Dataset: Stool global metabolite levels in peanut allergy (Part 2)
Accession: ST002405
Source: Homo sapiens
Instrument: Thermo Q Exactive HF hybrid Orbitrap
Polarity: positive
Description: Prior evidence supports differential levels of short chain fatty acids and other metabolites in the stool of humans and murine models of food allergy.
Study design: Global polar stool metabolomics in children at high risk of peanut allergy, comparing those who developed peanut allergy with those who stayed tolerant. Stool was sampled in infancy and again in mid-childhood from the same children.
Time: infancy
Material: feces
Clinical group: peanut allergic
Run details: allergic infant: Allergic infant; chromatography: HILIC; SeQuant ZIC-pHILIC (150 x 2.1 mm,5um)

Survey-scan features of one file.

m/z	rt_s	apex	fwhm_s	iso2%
161.5785	490	1.8e5	12	-
160.6079	490	1.8e5	19	-
188.1114	490	1.8e5	18	-
161.0180	490	1.5e5	13	-
163.1326	490	1.4e5	13	-
475.2455	490	1.3e5	7	-
271.0912	490	1.1e5	12	-
365.1648	492	5.1e5	11	-
171.1131	492	4.5e5	19	-
70.0659	492	3.0e5	5	-
131.0705	492	2.9e5	7	-
343.1608	492	2.6e5	19	-
115.0870	492	2.3e5	7	-
188.1285	492	2.2e5	13	-
247.1315	492	2.2e5	5	-
188.1033	492	2.2e5	13	-
135.0280	492	1.7e5	7	-
310.1426	492	1.6e5	11	-
187.0713	492	1.6e5	8	-
159.0920	492	1.4e5	19	-
90.0920	492	1.4e5	9	-
355.1690	492	1.3e5	7	-
121.7851	492	1.2e5	7	-
449.2304	492	1.1e5	17	-
150.0259	494	7.2e5	16	-
90.0555	494	6.6e5	13	-
218.1146	494	5.2e5	16	-
155.0692	494	4.2e5	16	-
88.0612	494	3.8e5	10	-
129.0660	494	2.8e5	20	-
365.1837	494	2.4e5	10	-
322.1785	494	2.2e5	18	-
158.0931	494	1.8e5	12	-
201.0866	494	1.5e5	13	-
172.0971	494	1.4e5	17	-
151.0582	495	7.1e5	10	-
138.0490	495	6.7e5	15	-
90.0557	495	5.5e5	17	-
365.1685	495	4.7e5	11	-
158.0682	495	4.5e5	11	-
232.1168	495	4.3e5	30	-
343.1569	495	4.2e5	14	-
232.1190	495	3.9e5	26	-
129.0665	495	3.8e5	10	-
365.1805	495	3.1e5	13	-
184.0774	495	3.0e5	13	-
109.0639	495	2.5e5	10	-
70.0659	495	2.2e5	12	-
143.0819	495	2.2e5	12	-
393.2028	495	1.5e5	13	-
240.0959	495	1.4e5	7	-
140.0346	495	1.2e5	10	-
217.1545	495	1.1e5	8	-
247.1331	495	1.1e5	13	-
160.6464	495	1.1e5	18	-
150.0916	497	7.7e5	13	-
150.0246	497	5.5e5	16	-
218.1127	497	4.5e5	14	-
88.0914	497	3.8e5	11	-
295.1273	497	2.4e5	17	-
151.0563	497	1.6e5	18	-
372.1783	497	1.4e5	22	-
347.1196	497	1.2e5	11	-
218.1225	497	1.1e5	5	-
107.8797	497	1.1e5	30	-
96.2259	497	1.1e5	6	-
156.1077	497	1.1e5	11	-
201.0877	498	2.3e5	12	-
283.1250	498	2.2e5	12	-
146.0606	498	1.4e5	10	-
89.0734	498	1.2e5	9	-
113.0004	500	3.3e5	14	-
208.0806	500	1.9e5	6	-
209.0194	500	1.5e5	11	-
262.1468	501	5.8e5	18	-
196.0726	501	4.8e5	10	-
169.0977	501	4.8e5	44	-
88.0616	501	2.9e5	12	-
295.1303	501	2.4e5	16	-
283.1280	501	2.1e5	32	-
170.0816	501	1.6e5	16	-
161.1153	501	1.5e5	14	-
208.0826	501	1.5e5	11	-
205.0442	501	1.4e5	12	-
202.1085	501	1.3e5	11	-
347.1237	501	1.2e5	10	-
152.1281	501	1.2e5	19	-
160.0609	501	1.2e5	12	-
175.0868	501	1.0e5	12	-
209.0895	501	1.0e5	6	-
83.0611	503	7.3e5	18	-
294.1174	503	5.0e5	16	-
184.0720	503	4.0e5	16	-
404.1623	503	4.0e5	11	-
139.0184	503	3.8e5	26	-
371.1507	503	2.9e5	15	-
144.9826	503	2.6e5	14	-
146.0817	503	2.0e5	14	-
154.0982	503	1.7e5	19	-
316.0985	503	1.6e5	13	-
